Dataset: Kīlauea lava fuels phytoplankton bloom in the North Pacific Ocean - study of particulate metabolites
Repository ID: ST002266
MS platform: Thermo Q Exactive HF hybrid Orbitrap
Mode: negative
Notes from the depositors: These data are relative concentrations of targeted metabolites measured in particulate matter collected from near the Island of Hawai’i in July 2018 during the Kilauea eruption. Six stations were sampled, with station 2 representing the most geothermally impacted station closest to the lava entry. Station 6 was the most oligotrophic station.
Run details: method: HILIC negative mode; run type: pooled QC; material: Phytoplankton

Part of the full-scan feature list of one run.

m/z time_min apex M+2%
195.976 10.91 7.5e5 -
144.969 10.91 4.2e5 -
148.863 10.93 1.7e6 -
89.969 10.93 7.0e5 -
138.920 10.93 4.7e5 -
130.888 10.95 2.1e8 41
128.891 10.95 1.9e8 -
134.883 10.95 1.6e7 7
146.866 10.95 5.3e6 -
144.869 10.95 5.3e6 -
140.975 10.95 1.2e6 -
74.939 10.98 3.8e5 -
224.812 11.02 5.7e6 84
222.815 11.02 3.1e6 -
228.806 11.02 2.2e6 24
320.732 11.02 8.7e5 66
126.903 11.02 8.0e5 -
318.735 11.02 7.4e5 -
106.040 11.02 5.6e5 -
188.879 11.02 4.9e5 -
186.882 11.02 4.2e5 -
110.925 11.04 4.2e6 77
96.969 11.04 4.2e6 -
114.919 11.04 7.2e5 -
168.916 11.04 5.7e5 -
170.913 11.04 5.1e5 -
174.839 11.04 4.6e5 -
132.867 11.05 2.1e6 -
98.966 11.05 1.6e6 -
134.864 11.05 1.6e6 -
134.894 11.05 9.7e5 -
136.862 11.05 5.8e5 -
169.833 11.05 5.7e5 -
167.836 11.05 5.3e5 -
108.936 11.07 4.5e5 -
124.006 11.08 4.9e6 5
80.916 11.08 3.6e6 -
78.918 11.08 3.1e6 -
248.973 11.10 2.7e7 -
92.959 11.10 2.2e6 38
115.003 11.10 4.0e5 -
120.954 11.10 3.6e5 -
128.032 11.11 1.1e6 -
150.950 11.11 6.2e5 -
76.990 11.11 5.6e5 -
106.040 11.16 8.8e5 -
107.035 11.16 3.7e5 -
98.966 11.17 1.2e6 -
249.977 11.21 5.7e5 -
98.966 11.30 1.3e6 -
106.040 11.33 4.3e5 -
110.925 11.38 7.3e5 -
60.983 11.40 4.4e5 -
145.061 11.41 9.1e5 -
166.054 11.46 6.1e5 -
132.867 11.48 9.9e5 -
267.073 11.49 6.4e6 3
92.959 11.52 1.2e6 -
60.983 11.54 4.0e5 -
331.115 11.55 4.7e5 -
219.051 11.58 6.2e5 -
61.001 11.58 4.3e5 -
389.127 11.60 1.8e6 -
341.109 11.60 8.4e5 -
391.123 11.60 5.5e5 -
208.934 11.60 4.3e5 -
172.957 11.60 3.7e5 -
377.086 11.62 4.4e5 36
94.979 11.63 6.0e6 -
353.150 11.63 3.6e6 -
352.146 11.63 4.6e5 -
95.979 11.68 3.6e5 -
92.959 11.72 1.3e6 -
130.888 11.76 3.9e5 -
76.969 11.79 1.2e6 -
165.019 11.79 7.1e5 -
92.959 11.85 1.3e6 -
106.040 11.88 6.2e5 -
60.008 11.90 8.9e5 -
214.048 11.97 4.6e5 -
60.983 11.99 5.4e5 -
165.019 12.05 1.4e6 -
121.028 12.05 5.1e5 -
115.003 12.08 1.5e6 -
106.040 12.08 6.5e5 -
71.013 12.08 5.9e5 -
107.035 12.08 3.6e5 -
132.983 12.10 1.4e6 -
351.042 12.11 1.9e6 -
346.056 12.11 3.8e5 -
60.983 12.25 5.7e5 -
146.045 12.31 9.3e6 1
128.034 12.31 1.5e6 -
102.055 12.31 1.4e6 -
76.990 12.31 8.9e5 -
317.055 12.33 3.0e6 5
186.025 12.33 1.1e6 17
106.040 12.34 6.4e5 -
61.001 12.45 5.3e5 -
352.146 12.46 4.5e5 -
